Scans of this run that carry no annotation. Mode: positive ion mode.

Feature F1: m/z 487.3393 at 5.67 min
strong (>30%): 321.2395 487.3331
medium (5-30%): 189.0885 209.1150
weak (<5%): 59.0611 67.0549 69.0708 81.0703 83.0861 85.1017 91.0549 95.0858 97.1018 100.1123 109.1016 181.0091 191.1041 205.0822 207.0993 245.1517 263.1613 301.2138 303.2305 319.2242 322.2431 443.3098

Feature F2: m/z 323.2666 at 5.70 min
strong (>30%): 83.0222 323.2668
medium (5-30%): 62.9826 240.2680 263.2336 282.2784
weak (<5%): 59.9155 69.0704 81.8939 83.0859 92.0186 92.0241 95.0859 109.1014 121.1480 150.0703

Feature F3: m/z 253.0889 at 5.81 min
strong (>30%): 59.0611 116.9682 195.0360
medium (5-30%): 108.9268 132.9626 168.9839
weak (<5%): 60.0645 92.0206 95.0859 126.9371 134.9784 150.9558 150.9735 193.0024 211.0306

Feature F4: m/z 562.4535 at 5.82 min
strong (>30%): 368.4247
medium (5-30%): 120.0808 180.1016 369.4277
weak (<5%): 57.0707 59.0610 71.0861 104.1072 116.9681 195.0358 200.2370 384.2891

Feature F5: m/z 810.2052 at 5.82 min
strong (>30%): 557.1625 616.1763
medium (5-30%): 184.0734 498.1479 558.1653 617.1775
weak (<5%): 60.0813 61.9074 86.0966 127.9206 258.1957 273.8235 299.9402 577.9219 615.4536 616.4561 810.1996

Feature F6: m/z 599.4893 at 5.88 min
strong (>30%): 292.2014 554.4308
medium (5-30%): 57.0706 125.0710 208.1441 209.1283 218.1279 293.2054 470.3733 536.4199 555.4341 599.4879
weak (<5%): 58.0660 59.0613 73.0290 81.0704 83.0860 109.1006 126.0554 195.0354 318.1822 344.1961 368.2365 402.2774 480.3581

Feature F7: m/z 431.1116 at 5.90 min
strong (>30%): 116.9681 195.0359 237.0827
medium (5-30%): 92.0185 120.0806 134.9786 166.0863
weak (<5%): 73.9392 79.0552 92.0245 95.0863 138.9516 152.9890 214.7818 238.0867 297.2791 328.2166

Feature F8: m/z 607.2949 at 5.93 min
strong (>30%): 217.0178 413.2653
medium (5-30%): 89.0601 132.0768 195.0357 218.0206
weak (<5%): 59.0611 64.8945 95.0862 116.9683 120.0806 133.0860 134.0639 186.9008 228.2246 301.1388 326.1617 365.1833 412.3540 414.2939 562.3726

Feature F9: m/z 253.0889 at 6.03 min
strong (>30%): 59.0612 108.9267 116.9681 195.0361
medium (5-30%): 132.9627 168.9837
weak (<5%): 67.0548 81.0702 83.0858 92.0203 95.0858 98.9841 109.1015 126.9370 134.9788 150.9559 150.9736 193.0203 211.0309

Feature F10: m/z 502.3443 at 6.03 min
strong (>30%): 345.1609 401.2235 457.2860
medium (5-30%): 289.0984 402.2271 458.2892 502.3437
weak (<5%): 57.0707 133.0647 177.0906 346.1642

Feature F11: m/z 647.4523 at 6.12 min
strong (>30%): 59.0611
medium (5-30%): 116.9681 120.0807 180.1017 195.0359
weak (<5%): 96.0073 410.3042 433.4508

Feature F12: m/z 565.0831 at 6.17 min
strong (>30%): 116.9681 195.0358 371.0537
medium (5-30%): 89.0601 268.9491 310.9964 329.0068
weak (<5%): 59.0610 118.9837 133.0857 134.9784 159.0151 184.8555 192.8969 196.0394 252.9545 294.9999 353.0431 372.0560 547.3300

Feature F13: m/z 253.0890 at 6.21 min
strong (>30%): 59.0612 108.9268 116.9682 195.0360
medium (5-30%): 126.9371 132.9630 168.9840
weak (<5%): 69.0705 81.0706 85.0651 92.0206 95.0857 98.9844 134.9784 150.9553 150.9738 174.9957 193.0020 211.0309

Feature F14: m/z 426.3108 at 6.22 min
strong (>30%): 390.3341 426.3107
medium (5-30%): 376.3176 391.3371
weak (<5%): 54.9583 57.0705 59.0610 69.0707 81.0704 92.0217 95.0860 101.1213 110.8831 121.1013 204.0179 217.0173 294.9501 400.8308

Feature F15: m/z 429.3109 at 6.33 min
strong (>30%): 390.3336 391.3372
medium (5-30%): 165.0908 376.3177 392.3399 429.3112
weak (<5%): 59.0609 69.0702 95.0855 377.3219 393.3444

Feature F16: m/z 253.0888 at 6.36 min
strong (>30%): 59.0611 108.9268 116.9681 195.0360
medium (5-30%): 126.9373 132.9622 168.9839
weak (<5%): 67.0550 71.0861 81.0703 83.0860 90.9164 92.0222 95.0855 98.9842 134.9795 150.9555 150.9733 193.0024 211.0318

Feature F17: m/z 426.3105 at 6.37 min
strong (>30%): 390.3336 426.3103
medium (5-30%): 376.3180 391.3372

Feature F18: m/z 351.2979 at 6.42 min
strong (>30%): 83.0221 324.1504 351.2972
medium (5-30%): 58.0658 92.0229 109.0451 123.0243 150.0713 171.1198 179.0974 212.0873 253.1139 268.3005 281.1328 291.2654 311.3093
weak (<5%): 70.0529 83.0610 83.0859 105.0703 118.0651 133.1041 138.0706 148.0549 162.0715 191.0983 239.0974 266.1081

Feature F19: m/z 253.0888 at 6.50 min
strong (>30%): 59.0612 108.9268 116.9681 195.0360
medium (5-30%): 126.9370 132.9629 168.9838
weak (<5%): 150.9553 150.9733 193.0024 211.0314

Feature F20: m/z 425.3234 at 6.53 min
strong (>30%): 425.3216
medium (5-30%): 57.0708 59.0610 69.0706 72.0760 81.0704 92.0190 121.1016 141.1278 309.3514 390.3377

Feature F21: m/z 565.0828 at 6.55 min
strong (>30%): 116.9681 195.0359 371.0538
medium (5-30%): 89.0602 268.9498 329.0063
weak (<5%): 92.0213 118.9836 133.0860 134.9783 152.9891 159.0143 161.0301 184.8560 192.8976 196.0392 310.9959 353.0439 372.0568 547.3318

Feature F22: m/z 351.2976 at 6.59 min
strong (>30%): 83.0221 324.1503 351.2973
medium (5-30%): 83.0610 123.0243 150.0718 171.1197 191.0977 268.2994 281.1316 291.2657 311.3053
weak (<5%): 58.0658 70.0533 92.0200 105.0705 109.0453 118.0653 133.1048 138.0715 148.0565 160.0563 162.0712 179.0981 212.0871 217.0765 253.1138 266.1072

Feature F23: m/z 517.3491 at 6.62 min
strong (>30%): 57.0706 81.0703 92.0184 92.0238 95.0858 97.1011 100.1122 195.9574 200.8208 236.0264 326.3791
medium (5-30%): 59.0610 78.1025

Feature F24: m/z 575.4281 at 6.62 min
strong (>30%): 575.4261
medium (5-30%): 55.0550 67.0549 69.0704 81.0705 95.0858 109.1011 116.9680 133.1007 175.0160 195.0352 213.0131 228.2886 328.9912 462.3743 557.4537
weak (<5%): 55.0864

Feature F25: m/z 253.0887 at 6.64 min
strong (>30%): 59.0611 108.9267 116.9681 195.0359
medium (5-30%): 126.9372 132.9626 168.9839
weak (<5%): 71.0861 92.0225 95.0856 107.0858 150.9556 150.9734 193.0038 211.0126 211.0315

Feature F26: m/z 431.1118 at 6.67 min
strong (>30%): 116.9681 195.0360 237.0827
medium (5-30%): 134.9786 174.1487
weak (<5%): 57.0706 59.0611 60.0814 69.0703 81.0705 85.0653 85.1015 90.9770 92.0191 92.0241 95.0857 98.0968 109.1015 132.0659 150.0756 152.9895 156.1381 226.9512 238.0877 297.2782 413.3406

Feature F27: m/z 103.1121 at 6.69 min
strong (>30%): 53.0030 58.0659 61.0292 74.0971
medium (5-30%): 59.0500 60.0451 60.0533 60.0815 72.0815 75.1003
weak (<5%): 55.0187 86.0606

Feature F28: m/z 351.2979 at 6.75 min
strong (>30%): 83.0222 351.2979
medium (5-30%): 291.2657 324.1498
weak (<5%): 62.9822 123.0242 268.2994 281.1330 311.3047

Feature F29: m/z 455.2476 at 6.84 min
strong (>30%): 413.2661 414.2683 455.2470
medium (5-30%): 58.0659 83.0860 114.9139 156.9606 217.0181 238.9997 301.1411 324.3622
weak (<5%): 57.0706 59.0610 67.0551 69.0707 81.0706 84.9602 92.0192 92.0246 95.0860 97.1019 127.0737 137.1306 144.9920 163.0023 341.2216 413.2116 415.2742

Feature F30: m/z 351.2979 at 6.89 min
strong (>30%): 83.0221 351.2981
medium (5-30%): 281.1322 291.2655 324.1491
weak (<5%): 62.9825 92.0230 123.0240 133.1037 152.8693 162.0727 186.9836 268.2975

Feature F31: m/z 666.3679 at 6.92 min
strong (>30%): 621.3099
medium (5-30%): 57.0694 69.0339 147.1146 223.0515 241.0618 244.9972 271.2054 279.1139 433.1537 453.1222 509.1852 565.2466 622.3130 666.3683
weak (<5%): 57.0726 83.0481 92.0194 159.0780 213.1609 215.1432 243.1711 297.1225 321.0292 335.1772 377.0927 397.0584 510.1898

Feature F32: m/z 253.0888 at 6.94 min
strong (>30%): 59.0612 116.9682 195.0360
medium (5-30%): 108.9269 168.9840
weak (<5%): 92.0193 132.9628 150.9563 193.0028 196.0392

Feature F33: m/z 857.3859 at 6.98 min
strong (>30%): 116.9681 195.0359 237.0826
medium (5-30%): 134.9783 184.0731
weak (<5%): 86.0969 104.0709 152.9886 196.0394 236.1669 238.0861

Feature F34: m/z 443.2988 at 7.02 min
strong (>30%): 443.2978
weak (<5%): 58.0658 59.0610 69.0705 85.9060 100.1124 398.2767

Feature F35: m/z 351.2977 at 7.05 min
strong (>30%): 83.0221 268.2996 351.2975
medium (5-30%): 69.0706 291.2657 311.3040 324.1512
weak (<5%): 71.0865 75.0998 83.0857 92.0225 97.1013 109.0452 127.0772 134.0960 149.8169 150.0707 171.1198 179.0980 191.0986 253.1118 281.1323

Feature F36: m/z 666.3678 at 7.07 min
strong (>30%): 621.3101
medium (5-30%): 57.0707 147.1166 215.1427 223.0515 244.9976 271.2054 279.1140 433.1535 453.1221 509.1845 565.2460 622.3134 666.3676
weak (<5%): 69.0313 69.0353 83.0498 91.0546 92.0179 92.0238 159.0806 213.1642 224.0548 241.0621 321.0287 335.1784 377.0912 397.0598

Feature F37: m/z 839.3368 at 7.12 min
strong (>30%): 217.0179 645.3074
medium (5-30%): 165.0310 184.0733 646.3121
weak (<5%): 86.0968 218.0207 353.1875 644.2888

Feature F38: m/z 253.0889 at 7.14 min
strong (>30%): 59.0611 108.9268 116.9682 195.0360
medium (5-30%): 126.9368 132.9631 168.9840
weak (<5%): 81.0704 92.0190 95.0862 134.9787 150.9556 193.0031 196.0396 211.0316

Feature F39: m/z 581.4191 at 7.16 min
strong (>30%): 326.1626 564.3920
medium (5-30%): 57.0707 242.1050 243.0887 565.3952
weak (<5%): 59.0612 60.0815 159.0312 160.0160 252.0904 327.1665 480.3324 490.3165 546.3790

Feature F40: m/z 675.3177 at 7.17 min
strong (>30%): 675.3188
medium (5-30%): 116.9680 165.0309 195.0363
weak (<5%): 75.0359 184.0733 248.2523 323.1367 353.1861 616.1648

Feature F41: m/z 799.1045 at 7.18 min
strong (>30%): 217.0176
medium (5-30%): 184.0731 411.0456
weak (<5%): 81.9694 86.0968 92.0203 97.9234 104.1075 124.9995 218.0217 331.9443 753.1399

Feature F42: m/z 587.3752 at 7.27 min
strong (>30%): 217.0178
medium (5-30%): 116.9681 195.0359 196.0392 393.0367 393.3445 587.3770
weak (<5%): 71.0130 92.0214 104.1074 110.9109 218.0212 271.2814 324.9378 394.0410 432.7682

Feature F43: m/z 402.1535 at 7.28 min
strong (>30%): 374.1469
medium (5-30%): 70.0532 83.0610 173.0214 212.0680 229.0951 241.0941 257.0892 375.1486 402.1541
weak (<5%): 69.0454 84.0688 89.0603 91.0552 92.0192 94.1099 105.0701 118.0652 120.0806 129.0185 146.0971 171.0901 198.0533 200.0680 216.0624 262.0842 303.1124 392.1020

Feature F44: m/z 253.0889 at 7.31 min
strong (>30%): 59.0612 108.9268 116.9681 195.0360
medium (5-30%): 126.9376 132.9631 168.9837
weak (<5%): 67.0550 81.0702 90.9164 95.0859 117.9715 134.9788 150.9556 193.0033 211.0307

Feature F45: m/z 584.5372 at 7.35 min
strong (>30%): 58.0659 116.9681 195.0359 584.5368
medium (5-30%): 140.1434 333.2769 445.4010 472.4119
weak (<5%): 64.9491 67.0547 73.0289 81.0704 89.0603 92.0199 131.1674 160.9869 209.1501 348.2884 359.2910 460.4162 471.4196

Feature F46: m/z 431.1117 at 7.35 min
strong (>30%): 116.9682 195.0359 237.0826
medium (5-30%): 58.0660 59.0612 92.0222 134.9787 268.2995
weak (<5%): 57.0707 60.0815 60.9870 81.0702 85.0652 90.9775 95.0861 102.0557 117.9717 152.9894 288.8028 296.7852 329.8420 413.3444

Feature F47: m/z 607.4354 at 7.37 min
strong (>30%): 217.0176 326.1625 413.2651 590.4081
medium (5-30%): 57.0706 89.0601 195.0360 242.1047 243.0886 252.0899 506.3513 591.4131
weak (<5%): 81.0704 83.0861 95.0857 100.1120 118.1252 133.0862 159.0319 177.1113 218.0210 327.1666 356.3794 370.9907 414.2679 516.3337 572.3926

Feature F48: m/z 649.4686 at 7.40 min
strong (>30%): 59.0612
medium (5-30%): 120.0808 180.1014
weak (<5%): 73.0292 116.9682 195.0352 217.0180 244.8151 257.0432 268.2991 311.3065 331.3402 396.4542 412.3223 455.3113 590.4076 591.4142

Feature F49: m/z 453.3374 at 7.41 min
strong (>30%): 413.2654
medium (5-30%): 89.0601 92.0207 259.0653 301.1405
weak (<5%): 59.0611 69.0703 71.0861 81.0704 89.0426 95.0862 124.9319 133.0854 163.1330 164.1759 217.0191 322.3146

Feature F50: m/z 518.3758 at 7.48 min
strong (>30%): 305.1295 361.1920 417.2548 473.3172
medium (5-30%): 57.0707 249.0670 362.1953 474.3208 518.3751
weak (<5%): 306.1330 418.2594

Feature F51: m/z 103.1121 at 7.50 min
strong (>30%): 53.0030 61.0292 74.0971
medium (5-30%): 58.0659 59.0499 60.0452 60.0533 60.0816 72.0815
weak (<5%): 55.0187 67.9899 84.0813 86.0606 92.0190

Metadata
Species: Homo sapiens
MS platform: Q-Exactive MS
Study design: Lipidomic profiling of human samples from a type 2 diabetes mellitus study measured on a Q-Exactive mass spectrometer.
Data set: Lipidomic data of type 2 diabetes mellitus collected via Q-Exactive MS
